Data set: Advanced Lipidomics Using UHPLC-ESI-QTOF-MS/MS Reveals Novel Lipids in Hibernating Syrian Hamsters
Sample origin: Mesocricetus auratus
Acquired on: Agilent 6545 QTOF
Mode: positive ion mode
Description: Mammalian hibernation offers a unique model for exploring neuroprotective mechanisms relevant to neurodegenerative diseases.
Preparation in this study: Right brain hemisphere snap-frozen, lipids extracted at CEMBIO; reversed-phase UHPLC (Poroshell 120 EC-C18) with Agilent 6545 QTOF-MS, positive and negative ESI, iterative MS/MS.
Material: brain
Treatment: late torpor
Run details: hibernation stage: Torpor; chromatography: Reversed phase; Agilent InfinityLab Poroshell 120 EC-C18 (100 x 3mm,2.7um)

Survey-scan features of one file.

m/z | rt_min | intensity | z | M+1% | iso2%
808.650 | 9.16 | 1.5e3 | - | - | -
851.647 | 9.16 | 1.5e3 | - | - | -
936.552 | 9.16 | 1.1e3 | 1 | 51 | -
880.520 | 9.16 | 8.8e2 | - | - | -
1526.109 | 9.16 | 6.8e2 | - | - | -
814.512 | 9.18 | 3.4e3 | 1 | 47 | 46
796.529 | 9.18 | 2.4e3 | - | - | -
850.527 | 9.18 | 1.5e3 | 2 | 85 | -
1481.140 | 9.18 | 1.3e3 | 1 | 94 | 47
746.062 | 9.18 | 1.2e3 | 2 | 139 | -
1503.117 | 9.18 | 8.1e2 | - | - | -
949.264 | 9.18 | 7.3e2 | - | - | -
910.237 | 9.18 | 5.7e2 | - | - | -
1528.068 | 9.19 | 3.6e3 | 1 | 96 | 44
797.545 | 9.19 | 1.5e3 | - | - | -
920.556 | 9.19 | 1.4e3 | 1 | 58 | -
1123.336 | 9.19 | 1.0e3 | 2 | 107 | -
1142.312 | 9.19 | 8.8e2 | 2 | 108 | -
848.558 | 9.19 | 8.1e2 | - | - | -
1546.165 | 9.19 | 8.0e2 | - | - | -
780.553 | 9.19 | 7.6e2 | 1 | 79 | -
879.498 | 9.19 | 7.1e2 | - | - | -
1236.787 | 9.19 | 7.0e2 | 2 | 97 | -
958.517 | 9.19 | 6.6e2 | - | - | -
923.530 | 9.19 | 5.7e2 | - | - | -
1506.086 | 9.21 | 4.0e3 | 1 | 90 | 53
902.509 | 9.21 | 2.5e3 | 1 | 52 | 37
892.516 | 9.21 | 1.1e3 | - | - | -
1522.057 | 9.21 | 9.9e2 | 1 | 99 | 59
869.509 | 9.21 | 8.5e2 | 2 | 83 | -
1527.151 | 9.21 | 7.9e2 | 1 | 57 | -
1567.027 | 9.21 | 7.0e2 | - | - | -
1161.290 | 9.21 | 6.9e2 | 2 | 174 | -
1215.793 | 9.21 | 6.3e2 | - | - | -
1163.805 | 9.21 | 5.8e2 | - | - | -
228.195 | 9.21 | 5.7e2 | - | - | -
1500.076 | 9.23 | 2.6e3 | 1 | 95 | 47
863.554 | 9.23 | 2.5e3 | - | - | -
852.656 | 9.23 | 1.5e3 | 1 | 51 | -
945.505 | 9.23 | 1.1e3 | - | - | -
1544.041 | 9.23 | 7.7e2 | 1 | 114 | 54
581.562 | 9.23 | 6.7e2 | - | - | -
916.504 | 9.23 | 6.5e2 | - | - | -
421.361 | 9.23 | 6.2e2 | - | - | -
1255.771 | 9.23 | 5.6e2 | - | - | -
876.509 | 9.24 | 3.5e3 | 1 | 55 | 24
828.666 | 9.24 | 2.5e3 | 1 | 48 | -
788.498 | 9.24 | 1.4e3 | 1 | 66 | -
836.497 | 9.24 | 1.3e3 | 1 | 51 | -
178.125 | 9.24 | 1.1e3 | - | - | -
798.600 | 9.24 | 1.1e3 | - | - | -
834.509 | 9.24 | 7.6e2 | 1 | 76 | -
862.556 | 9.26 | 2.7e3 | - | - | -
770.611 | 9.26 | 2.4e3 | 1 | 60 | -
893.516 | 9.26 | 7.2e2 | - | - | -
590.464 | 9.26 | 5.8e2 | - | - | -
982.454 | 9.28 | 1.3e3 | 1 | 56 | -
444.307 | 9.28 | 7.2e2 | - | - | -
316.234 | 9.28 | 6.6e2 | - | - | -
974.509 | 9.28 | 6.5e2 | - | - | -
405.368 | 9.28 | 6.1e2 | - | - | -
230.248 | 9.28 | 5.5e2 | - | - | -
778.611 | 9.29 | 1.1e3 | 1 | 73 | -
396.308 | 9.29 | 8.1e2 | - | - | -
178.130 | 9.29 | 7.8e2 | - | - | -
852.466 | 9.29 | 5.6e2 | - | - | -
841.577 | 9.31 | 5.2e3 | 1 | 33 | -
190.941 | 9.31 | 5.9e2 | - | - | -
104.992 | 9.31 | 5.7e2 | - | - | -
884.536 | 9.33 | 1.4e3 | 1 | 62 | -
728.551 | 9.33 | 1.2e3 | - | - | -
1585.152 | 9.33 | 8.1e2 | - | - | -
568.333 | 9.33 | 7.8e2 | - | - | -
868.743 | 9.33 | 6.9e2 | - | - | -
766.560 | 9.34 | 5.0e3 | 1 | 48 | -
770.061 | 9.34 | 3.0e3 | - | - | -
1568.160 | 9.34 | 1.1e3 | 1 | 130 | 90
941.557 | 9.34 | 1.0e3 | 1 | 74 | -
770.507 | 9.34 | 6.7e2 | - | - | -
864.035 | 9.34 | 5.9e2 | - | - | -
872.556 | 9.36 | 2.5e3 | 1 | 59 | 29
602.490 | 9.36 | 2.1e3 | 1 | 48 | -
964.577 | 9.36 | 1.0e3 | - | - | -
896.570 | 9.36 | 6.7e2 | - | - | -
938.585 | 9.38 | 1.8e3 | 1 | 66 | -
892.570 | 9.38 | 1.2e3 | - | - | -
1532.102 | 9.38 | 1.1e3 | 1 | 112 | 71
1554.084 | 9.38 | 9.1e2 | 1 | 89 | -
1150.043 | 9.38 | 9.0e2 | 1 | 97 | -
913.553 | 9.38 | 7.6e2 | - | - | -
1584.168 | 9.38 | 6.9e2 | - | - | -
1619.168 | 9.38 | 6.6e2 | - | - | -
857.510 | 9.38 | 6.5e2 | - | - | -
905.548 | 9.38 | 6.1e2 | - | - | -
1002.544 | 9.38 | 5.6e2 | - | - | -
566.319 | 9.39 | 2.4e3 | 1 | 28 | -
1516.127 | 9.39 | 1.6e3 | 1 | 84 | 44
1149.348 | 9.39 | 7.6e2 | 2 | 108 | -
813.544 | 9.41 | 2.8e3 | - | - | -
1616.155 | 9.41 | 2.4e3 | 1 | 100 | 54
